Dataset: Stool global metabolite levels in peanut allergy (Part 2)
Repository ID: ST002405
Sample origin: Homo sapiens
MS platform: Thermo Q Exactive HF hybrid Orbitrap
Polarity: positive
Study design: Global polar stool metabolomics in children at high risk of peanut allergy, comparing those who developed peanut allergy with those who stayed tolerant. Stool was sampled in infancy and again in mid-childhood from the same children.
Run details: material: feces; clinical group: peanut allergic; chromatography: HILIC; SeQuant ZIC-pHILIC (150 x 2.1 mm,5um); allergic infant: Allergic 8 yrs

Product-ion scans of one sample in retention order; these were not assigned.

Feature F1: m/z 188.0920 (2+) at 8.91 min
<x>60.082 70.066 73.029 81.034 82.066 97.053 100.076 115.063 124.076 128.071 142.086 144.138 146.060 152.071 170.081 188.092</x>
<intensity>0.02 0.19 0.02 0.04 0.13 0.03 0.34 0.06 0.02 0.89 0.52 0.06 0.03 0.09 0.06 1.00</intensity>

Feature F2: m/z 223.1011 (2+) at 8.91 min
<x>60.045 75.720 79.047 84.045 85.049 96.045 97.048 99.064 126.056 127.059 138.055 139.059 144.066 145.069 154.487 169.069 187.080 205.090</x>
<intensity>0.06 0.07 0.07 0.25 0.24 0.15 0.23 0.08 0.40 0.90 0.20 1.00 0.14 0.48 0.06 0.50 0.66 0.55</intensity>

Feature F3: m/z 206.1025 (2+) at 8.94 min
<x>56.050 58.066 68.050 69.034 84.045 85.029 96.081 99.045 124.076 138.055 140.060 142.086 152.070 160.097 162.076 170.081 188.092 206.103</x>
<intensity>0.13 0.07 0.08 0.03 0.29 0.04 0.25 0.07 0.09 0.04 0.04 0.27 0.04 0.53 0.03 0.60 0.47 1.00</intensity>

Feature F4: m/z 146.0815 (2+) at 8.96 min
<x>82.066 100.076 128.071 146.081</x>
<intensity>0.42 0.94 0.04 1.00</intensity>

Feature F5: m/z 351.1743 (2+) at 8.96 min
<x>56.050 84.081 130.086</x>
<intensity>0.02 0.46 1.00</intensity>

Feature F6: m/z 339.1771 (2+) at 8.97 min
<x>55.055 60.045 69.034 72.081 84.045 96.045 98.060 109.029 118.087 126.055 138.055 144.065 168.065 186.076 204.087 222.097 300.367</x>
<intensity>0.06 0.04 0.03 0.19 0.11 0.15 0.07 0.05 0.10 0.19 0.29 0.14 0.15 0.40 1.00 0.56 0.03</intensity>

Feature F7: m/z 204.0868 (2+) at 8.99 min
<x>53.039 56.050 60.045 69.034 80.050 81.034 84.045 96.045 97.029 98.061 109.029 126.055 127.039 138.055 144.066 168.066 186.076 204.087</x>
<intensity>0.03 0.03 0.06 0.05 0.04 0.04 0.33 0.21 0.07 0.10 0.04 0.67 0.04 1.00 0.40 0.25 0.23 0.12</intensity>

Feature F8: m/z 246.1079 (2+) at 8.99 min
<x>71.061 87.056 90.056 127.074 132.077 140.082 152.082 184.071 186.088 198.088 228.097 246.109</x>
<intensity>0.03 0.02 0.08 0.01 0.09 0.03 0.01 0.01 0.10 0.01 0.01 1.00</intensity>

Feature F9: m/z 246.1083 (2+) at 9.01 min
<x>71.061 87.056 90.056 126.066 127.074 132.077 140.082 152.082 184.072 186.088 228.097 246.109</x>
<intensity>0.04 0.02 0.07 0.01 0.01 0.09 0.03 0.01 0.01 0.09 0.01 1.00</intensity>

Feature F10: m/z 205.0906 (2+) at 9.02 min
<x>60.045 84.045 85.048 96.045 97.048 98.032 98.060 126.055 127.059 138.055 139.059 144.066 145.069 146.060 169.069 187.080 188.071 205.090</x>
<intensity>0.07 0.20 0.20 0.14 0.17 0.06 0.05 0.24 0.66 0.18 1.00 0.13 0.37 0.06 0.31 0.29 0.19 0.16</intensity>

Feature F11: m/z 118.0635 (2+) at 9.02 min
<x>55.055 72.082</x>
<intensity>0.16 1.00</intensity>

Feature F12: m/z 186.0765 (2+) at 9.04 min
<x>53.039 60.045 68.050 69.034 70.066 80.050 81.034 84.045 96.045 97.029 98.061 109.029 126.055 127.039 138.055 144.066 168.066 186.076</x>
<intensity>0.04 0.06 0.04 0.06 0.04 0.04 0.07 0.08 0.30 0.09 0.15 0.06 0.32 0.05 1.00 0.54 0.22 0.34</intensity>

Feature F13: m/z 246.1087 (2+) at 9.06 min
<x>70.066 71.061 87.056 90.056 114.067 127.074 132.077 140.082 152.082 184.072 186.087 228.098 246.109</x>
<intensity>0.01 0.03 0.02 0.07 0.01 0.01 0.08 0.03 0.01 0.01 0.09 0.01 1.00</intensity>

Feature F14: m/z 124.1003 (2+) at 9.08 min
<x>59.069 77.092 83.061 124.100</x>
<intensity>0.17 1.00 0.03 0.03</intensity>

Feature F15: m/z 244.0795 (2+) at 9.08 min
<x>124.037 143.032 203.052 226.069 226.117 227.103 244.079</x>
<intensity>0.01 0.01 0.01 0.11 0.01 0.01 1.00</intensity>

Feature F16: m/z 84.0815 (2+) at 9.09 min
<x>55.055 56.050 67.055 84.082</x>
<intensity>0.02 0.17 0.01 1.00</intensity>

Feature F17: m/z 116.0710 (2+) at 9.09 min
<x>70.066 116.071</x>
<intensity>1.00 0.28</intensity>

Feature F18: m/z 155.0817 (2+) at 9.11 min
<x>68.050 95.061 109.076 110.084 111.092 137.071 155.082</x>
<intensity>0.03 0.02 0.18 0.17 0.01 0.02 1.00</intensity>

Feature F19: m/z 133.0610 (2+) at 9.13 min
<x>72.045 73.041 76.176 76.197 76.261 76.301 77.942 79.524 79.546 79.615 79.623 79.657 83.239 87.068 87.101 90.056 96.223 115.051</x>
<intensity>0.13 0.27 0.08 0.09 0.10 0.09 0.09 0.07 0.07 0.08 0.07 0.10 0.07 0.08 0.25 1.00 0.08 0.79</intensity>

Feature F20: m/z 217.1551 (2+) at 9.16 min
<x>70.066 71.050 84.081 129.102 130.086 147.113 153.986 154.123 181.134 199.144 200.128 217.155</x>
<intensity>0.05 0.05 1.00 0.70 0.19 0.27 0.02 0.10 0.06 0.08 0.05 0.83</intensity>

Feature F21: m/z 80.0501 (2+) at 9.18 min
<x>53.039 80.050</x>
<intensity>0.02 1.00</intensity>

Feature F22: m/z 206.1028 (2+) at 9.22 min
<x>56.050 58.066 68.050 69.034 79.030 84.045 85.029 96.081 99.044 124.076 126.055 140.060 142.086 146.070 160.097 170.081 188.092 206.102</x>
<intensity>0.09 0.03 0.09 0.03 0.02 0.28 0.02 0.23 0.03 0.08 0.04 0.03 0.22 0.02 0.41 0.47 0.30 1.00</intensity>

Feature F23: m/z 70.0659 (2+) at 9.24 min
<x>68.050 70.066</x>
<intensity>0.02 1.00</intensity>

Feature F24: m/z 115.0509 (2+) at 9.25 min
<x>55.019 58.930 70.030 72.045 73.040 74.088 77.936 78.168 78.242 78.271 81.681 85.386 85.392 86.353 87.056 98.024 115.051 121.772</x>
<intensity>0.24 0.07 0.25 0.09 1.00 0.06 0.07 0.07 0.06 0.06 0.08 0.06 0.07 0.07 0.08 0.08 0.77 0.06</intensity>

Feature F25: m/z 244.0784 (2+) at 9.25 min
<x>70.066 84.045 116.071 124.037 131.788 143.032 153.721 203.053 226.069 226.118 227.102 244.079</x>
<intensity>0.02 0.01 0.01 0.01 0.01 0.01 0.01 0.02 0.10 0.02 0.02 1.00</intensity>

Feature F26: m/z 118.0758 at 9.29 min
<x>55.055 70.066 72.082</x>
<intensity>0.15 0.03 1.00</intensity>

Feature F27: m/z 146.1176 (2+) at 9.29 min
<x>55.055 59.050 82.066 83.050 84.081 100.076 101.060 128.107 146.118</x>
<intensity>0.21 0.06 0.11 0.06 0.11 0.23 0.33 0.12 1.00</intensity>

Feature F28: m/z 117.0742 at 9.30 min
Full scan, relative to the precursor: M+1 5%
<x>70.066 71.069 117.074</x>
<intensity>0.28 1.00 0.37</intensity>

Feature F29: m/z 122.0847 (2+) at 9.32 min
<x>75.076 122.085</x>
<intensity>1.00 0.30</intensity>

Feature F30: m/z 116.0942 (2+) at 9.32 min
<x>70.066</x>
<intensity>1.00</intensity>

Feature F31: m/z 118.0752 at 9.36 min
<x>55.055 70.066 71.069 72.082 118.076</x>
<intensity>0.15 0.17 0.02 1.00 0.05</intensity>

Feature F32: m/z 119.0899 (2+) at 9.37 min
<x>55.055 56.058 70.066 71.069 72.082 73.085 78.311 85.551 91.055 119.090</x>
<intensity>0.03 0.16 0.06 0.18 0.28 1.00 0.02 0.02 0.02 0.03</intensity>

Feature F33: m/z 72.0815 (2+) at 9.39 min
<x>55.055 56.050 57.058 72.082</x>
<intensity>0.96 0.04 0.29 1.00</intensity>

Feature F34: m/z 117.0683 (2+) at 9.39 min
<x>70.066 71.069</x>
<intensity>0.28 1.00</intensity>

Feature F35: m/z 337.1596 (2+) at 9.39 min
<x>70.066 116.071 186.076 204.087 222.098</x>
<intensity>0.48 1.00 0.02 0.07 0.05</intensity>

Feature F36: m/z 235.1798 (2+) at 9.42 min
<x>58.066 86.097 235.181</x>
<intensity>0.06 1.00 0.46</intensity>

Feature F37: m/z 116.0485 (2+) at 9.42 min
<x>70.066</x>
<intensity>1.00</intensity>

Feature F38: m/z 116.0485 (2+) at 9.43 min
<x>70.066</x>
<intensity>1.00</intensity>

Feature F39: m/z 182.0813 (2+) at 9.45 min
<x>91.055 95.050 95.060 107.050 109.076 119.049 123.044 136.076 147.044 165.055 182.078</x>
<intensity>0.40 0.16 0.03 0.03 0.03 0.20 0.27 1.00 0.16 0.68 0.10</intensity>

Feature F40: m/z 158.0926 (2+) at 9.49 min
<x>68.050 70.066 71.050 71.069 85.077 95.061 112.087 113.071 115.087 116.071 117.074 141.066 158.093</x>
<intensity>0.01 0.30 0.01 0.02 0.02 0.01 0.24 0.01 0.01 0.02 0.04 0.02 1.00</intensity>

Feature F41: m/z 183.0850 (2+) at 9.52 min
<x>72.081 91.055 92.058 95.050 96.053 108.053 119.050 120.053 122.097 123.045 124.048 136.076 137.079 139.123 148.047 165.055 166.058 183.083</x>
<intensity>0.06 0.12 0.35 0.07 0.13 0.03 0.04 0.21 0.05 0.09 0.24 0.15 1.00 0.04 0.17 0.03 0.85 0.11</intensity>

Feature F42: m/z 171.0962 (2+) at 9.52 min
<x>68.050 69.054 72.045 83.061 89.072 95.061 96.064 96.070 97.072 98.080 109.077 110.080 125.107 126.074 126.103 127.107 130.086 171.096</x>
<intensity>0.01 0.01 0.04 0.01 0.04 0.05 0.04 0.14 0.29 0.06 0.04 0.20 0.05 0.02 0.01 0.13 0.01 1.00</intensity>

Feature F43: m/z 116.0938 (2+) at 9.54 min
<x>70.066</x>
<intensity>1.00</intensity>

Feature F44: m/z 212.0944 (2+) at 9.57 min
<x>58.066 59.050 72.081 88.076 90.092 123.011 168.069 212.095</x>
<intensity>0.05 0.01 0.04 0.02 0.03 0.03 0.01 1.00</intensity>

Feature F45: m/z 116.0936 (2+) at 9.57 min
<x>70.066</x>
<intensity>1.00</intensity>

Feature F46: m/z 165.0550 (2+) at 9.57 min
<x>53.039 65.039 77.039 91.055 95.050 103.055 105.045 119.049 121.065 123.044 147.044 165.055</x>
<intensity>0.03 0.02 0.03 0.12 0.44 0.02 0.05 0.32 0.02 1.00 0.27 0.11</intensity>

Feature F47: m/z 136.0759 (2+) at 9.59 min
<x>65.039 91.055 107.050 118.066 119.050 136.076</x>
<intensity>0.04 1.00 0.09 0.04 0.44 0.76</intensity>

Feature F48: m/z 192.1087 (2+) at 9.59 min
<x>98.078 101.070 111.065 114.073 127.076 130.068 145.100 146.081 156.075 174.086 192.108</x>
<intensity>0.49 0.22 0.03 0.04 0.21 0.26 1.00 0.10 0.15 0.79 0.14</intensity>

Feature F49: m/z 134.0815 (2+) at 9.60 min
<x>70.066 78.786 79.055 88.076 98.061 106.066 116.071 134.081 153.592</x>
<intensity>0.33 0.04 0.02 1.00 0.04 0.02 0.14 0.20 0.02</intensity>

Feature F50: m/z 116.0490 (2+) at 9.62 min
<x>70.066</x>
<intensity>1.00</intensity>

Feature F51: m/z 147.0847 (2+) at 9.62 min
<x>55.055 56.059 59.050 82.066 83.069 84.053 84.082 85.085 91.055 100.076 101.080 102.064 119.049 123.964 129.075 129.111 147.085</x>
<intensity>0.09 0.12 0.04 0.10 0.42 0.05 0.05 0.08 0.11 0.22 1.00 0.16 0.23 0.04 0.06 0.09 0.75</intensity>

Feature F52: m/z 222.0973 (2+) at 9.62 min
<x>56.050 60.045 68.050 69.034 81.034 84.045 96.045 97.029 98.061 126.055 138.055 140.071 144.066 158.081 168.066 176.092 186.076 204.087</x>
<intensity>0.07 0.12 0.06 0.08 0.07 0.31 0.29 0.09 0.17 0.70 1.00 0.06 0.57 0.15 0.37 0.07 0.93 0.99</intensity>

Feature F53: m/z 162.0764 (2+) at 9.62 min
<x>55.055 70.066 71.050 72.045 73.066 84.081 90.056 96.081 102.055 102.092 116.071 144.102</x>
<intensity>0.46 0.22 0.06 0.06 0.37 0.36 0.47 0.02 0.03 1.00 0.35 0.06</intensity>

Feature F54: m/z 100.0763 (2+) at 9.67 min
<x>72.082 79.040 82.066 83.086 100.076</x>
<intensity>0.05 0.02 1.00 0.04 0.94</intensity>

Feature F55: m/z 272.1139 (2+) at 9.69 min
<x>80.050 87.045 93.055 108.045 109.053 110.061 122.060 126.055 138.055 150.055 168.065 182.081 186.076 208.096 224.092 236.089 254.103 272.113</x>
<intensity>0.01 0.06 0.02 0.11 0.02 0.02 0.07 0.03 0.02 0.02 0.03 0.03 0.01 0.02 0.06 0.01 0.07 1.00</intensity>

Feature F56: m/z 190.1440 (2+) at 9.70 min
<x>57.034 57.071 58.066 60.082 67.055 71.050 85.029 85.065 87.045 127.095 130.087 131.034 144.138 172.097 190.144</x>
<intensity>0.01 0.02 0.02 0.11 0.05 0.01 0.02 0.07 0.01 0.01 0.02 0.01 0.05 0.01 1.00</intensity>

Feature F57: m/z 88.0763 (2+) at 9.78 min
<x>54.127 61.775 64.415 66.851 70.066 70.697 72.476 72.487 72.492 72.586 75.613 78.900 78.930 78.950 86.363 88.076 96.227 107.877</x>
<intensity>0.03 0.03 0.03 0.03 1.00 0.03 0.03 0.03 0.05 0.03 0.03 0.03 0.03 0.03 0.04 0.96 0.03 0.03</intensity>

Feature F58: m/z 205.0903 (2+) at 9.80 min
<x>60.045 84.045 85.049 96.045 97.048 113.080 126.055 127.059 138.055 139.059 141.074 144.065 145.069 159.045 159.085 169.069 187.080 205.090</x>
<intensity>0.06 0.05 0.06 0.08 0.13 0.03 0.12 0.36 0.16 1.00 0.22 0.15 0.29 0.06 0.08 0.22 0.32 0.18</intensity>

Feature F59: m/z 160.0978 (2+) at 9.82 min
<x>55.055 58.066 59.050 60.082 83.050 96.081 101.060 142.086 160.098</x>
<intensity>0.91 0.04 0.20 0.89 0.22 0.09 1.00 0.04 0.13</intensity>

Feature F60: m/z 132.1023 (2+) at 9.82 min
<x>58.066 59.074 69.071 72.045 75.299 78.512 78.571 78.606 85.813 85.922 86.097 86.355 121.776 132.102</x>
<intensity>0.08 0.03 0.07 0.04 0.02 0.03 0.02 0.03 0.02 0.02 1.00 0.02 0.02 0.54</intensity>
